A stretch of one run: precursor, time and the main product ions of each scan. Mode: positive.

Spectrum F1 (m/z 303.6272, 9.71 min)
m/z (Th)	INTENSITY
287.0484	9
288.0521	100
289.0544	12

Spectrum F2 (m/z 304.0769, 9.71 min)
m/z (Th)	INTENSITY
287.0481	11
288.0518	100
289.0542	18
304.0782	73

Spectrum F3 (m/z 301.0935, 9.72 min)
m/z (Th)	INTENSITY
122.0074	3
286.0463	100
287.0509	6

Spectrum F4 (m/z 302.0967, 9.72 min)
m/z (Th)	INTENSITY
285.0388	4
286.0466	100
287.0501	30
288.0519	3

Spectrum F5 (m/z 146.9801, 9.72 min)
m/z (Th)	INTENSITY
64.9273	18
100.0755	9
105.9536	100
123.9641	33
133.9595	6
137.9797	4
146.9799	4

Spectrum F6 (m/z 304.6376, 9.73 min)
m/z (Th)	INTENSITY
69.0695	5
111.1162	4
286.2184	8
288.0507	11
289.0550	100
289.0882	3
290.0583	9

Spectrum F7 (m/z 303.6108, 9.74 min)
m/z (Th)	INTENSITY
287.0484	11
288.0520	100
289.0546	15

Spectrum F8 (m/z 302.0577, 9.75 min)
m/z (Th)	INTENSITY
286.0466	100
287.0500	29

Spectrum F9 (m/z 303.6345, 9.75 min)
m/z (Th)	INTENSITY
287.0487	7
288.0521	100
289.0550	9

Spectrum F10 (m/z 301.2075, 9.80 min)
m/z (Th)	INTENSITY
286.0467	100
287.0501	9

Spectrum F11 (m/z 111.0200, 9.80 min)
m/z (Th)	INTENSITY
55.0544	52
56.9647	41
69.0698	80
72.9369	100
77.9986	43
78.9987	49
87.0036	69
88.0038	58
89.0013	45
90.1259	40

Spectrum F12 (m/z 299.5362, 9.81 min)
m/z (Th)	INTENSITY
141.1050	11
149.1967	10
217.1156	11
271.0600	21
286.0465	100

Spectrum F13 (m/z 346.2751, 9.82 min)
m/z (Th)	INTENSITY
58.0511	3
75.0260	100
93.0365	7
100.0429	3
117.0727	15
153.0177	6
242.2296	4
286.2188	63
304.2303	23

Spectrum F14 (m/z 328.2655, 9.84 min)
m/z (Th)	INTENSITY
75.0260	78
80.0448	6
93.0371	8
98.9842	94
123.0441	31
137.0231	9
147.0440	15
165.0548	12
172.9117	8
177.0542	100
187.1202	6
189.0572	6
287.0553	16
315.9916	7

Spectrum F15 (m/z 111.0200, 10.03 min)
m/z (Th)	INTENSITY
69.0697	100
72.9368	57

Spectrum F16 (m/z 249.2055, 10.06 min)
m/z (Th)	INTENSITY
57.0699	4
59.0493	43
118.0774	23
133.1009	4
160.1243	4
161.0958	100
162.0995	8
176.1195	4

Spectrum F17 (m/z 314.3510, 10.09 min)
m/z (Th)	INTENSITY
75.0261	4
81.0698	4
83.0852	3
91.0541	100
92.0575	20
95.0856	3
122.8969	3
149.0231	47
149.0602	13
150.0272	5
251.0098	3
300.0634	18

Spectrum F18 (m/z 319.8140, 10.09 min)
m/z (Th)	INTENSITY
303.0434	9
304.0471	100
305.0495	13

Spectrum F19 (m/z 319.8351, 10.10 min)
m/z (Th)	INTENSITY
153.0540	4
303.0441	7
304.0471	100
305.0482	14

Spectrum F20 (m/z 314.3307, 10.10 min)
m/z (Th)	INTENSITY
67.0542	4
75.0259	3
81.0697	4
91.0541	100
92.0572	19
109.1007	4
147.1170	3
149.0229	48
149.0592	16
150.0264	7
300.0628	5
301.0119	3

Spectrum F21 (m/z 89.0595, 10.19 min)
m/z (Th)	INTENSITY
61.0284	72
70.0650	21
72.0443	100
72.0806	18

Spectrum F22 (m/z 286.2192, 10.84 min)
m/z (Th)	INTENSITY
137.0596	100
138.0629	18
161.0595	9

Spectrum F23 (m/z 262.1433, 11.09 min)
m/z (Th)	INTENSITY
75.0260	41
161.0957	20
211.1279	5
221.1170	5
245.7872	4
262.1432	100

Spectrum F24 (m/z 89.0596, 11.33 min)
m/z (Th)	INTENSITY
61.0285	38
70.0650	34
72.0442	100
89.0597	20

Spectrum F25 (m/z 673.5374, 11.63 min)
m/z (Th)	INTENSITY
75.0260	100
89.0414	4
93.0364	8
117.0728	35
286.2194	19
304.2289	9
328.2654	10

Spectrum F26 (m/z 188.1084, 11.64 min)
m/z (Th)	INTENSITY
67.8870	6
69.0448	100
75.0260	56
75.9325	6
95.0320	6
102.0371	8
105.9535	15
106.9045	10
145.0591	41
147.9311	13
173.0835	8
188.1064	9

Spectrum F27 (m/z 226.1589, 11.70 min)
m/z (Th)	INTENSITY
98.9614	12
99.9691	54
114.9564	12
115.9642	9
117.9798	13
139.9874	6
140.9953	7
143.9586	40
186.2210	42
226.1589	100

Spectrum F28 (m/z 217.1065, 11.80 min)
m/z (Th)	INTENSITY
69.0695	6
83.0490	5
111.0437	23
117.0889	5
155.0696	54
173.0809	55
199.0955	5
217.1052	100

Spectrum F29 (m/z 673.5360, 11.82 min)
m/z (Th)	INTENSITY
75.0260	100
93.0367	6
117.0729	38
286.2187	18
304.2290	9
328.2667	10

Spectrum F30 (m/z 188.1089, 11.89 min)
m/z (Th)	INTENSITY
69.0447	100
75.0262	44
99.0923	4
102.0367	5
105.9538	10
106.9045	7
112.9711	5
127.1212	5
145.0589	36
147.9304	6
169.0965	5
173.0826	7
188.1073	5

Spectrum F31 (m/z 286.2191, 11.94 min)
m/z (Th)	INTENSITY
57.0337	5
74.9629	4
75.0259	100
87.0830	5
93.0369	7
123.9629	5
137.0597	9
178.9318	6
242.2288	40
244.0642	6
274.7552	6
286.2193	72

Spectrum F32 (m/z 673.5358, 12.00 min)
m/z (Th)	INTENSITY
75.0259	100
93.0364	6
117.0727	30
286.2186	18
304.2295	8
328.2651	9

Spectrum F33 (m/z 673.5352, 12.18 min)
m/z (Th)	INTENSITY
75.0259	100
93.0363	4
117.0727	32
286.2188	20
304.2296	9
328.2658	9

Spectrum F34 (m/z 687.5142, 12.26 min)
m/z (Th)	INTENSITY
75.0260	100
93.0361	3
117.0729	36
183.1752	4
226.1803	11
286.2190	11
300.1988	3
328.2664	3

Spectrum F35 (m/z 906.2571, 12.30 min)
m/z (Th)	INTENSITY
73.0466	78
91.0572	5
149.0446	81
167.0556	6
209.0119	6
221.0837	100
222.0878	8
225.0424	35
227.0213	6
239.0941	28
268.9787	13
281.0510	59
285.0088	39
286.0060	5
295.2315	4
299.0602	33
324.9854	6
341.0168	75
342.0175	13
355.0676	54
356.0674	5
359.0282	38
404.6741	4
579.7518	5
588.0129	4

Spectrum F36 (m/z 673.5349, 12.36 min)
m/z (Th)	INTENSITY
75.0259	100
89.0417	3
93.0366	6
117.0727	33
286.2193	19
304.2300	10
328.2655	9

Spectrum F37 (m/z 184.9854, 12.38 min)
m/z (Th)	INTENSITY
69.0447	14
75.0260	14
143.0633	40
167.0996	100
169.0793	8

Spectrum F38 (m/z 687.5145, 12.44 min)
m/z (Th)	INTENSITY
75.0260	100
93.0363	5
117.0729	34
183.1737	5
226.1788	4
286.2197	13
304.2316	4
328.2670	5

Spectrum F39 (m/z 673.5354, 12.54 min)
m/z (Th)	INTENSITY
75.0259	100
89.0413	3
93.0365	6
117.0727	31
286.2188	19
304.2285	10
328.2652	9

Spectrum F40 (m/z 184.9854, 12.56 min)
m/z (Th)	INTENSITY
69.0447	13
75.0260	18
143.0633	41
167.0996	100
169.0786	8

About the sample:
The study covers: Aspergillaceae sp., Meruliaceae sp.
Mass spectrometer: Q Exactive Plus
Extract: 50/50 methanol/water
Material: unwetted wood shavings
Project: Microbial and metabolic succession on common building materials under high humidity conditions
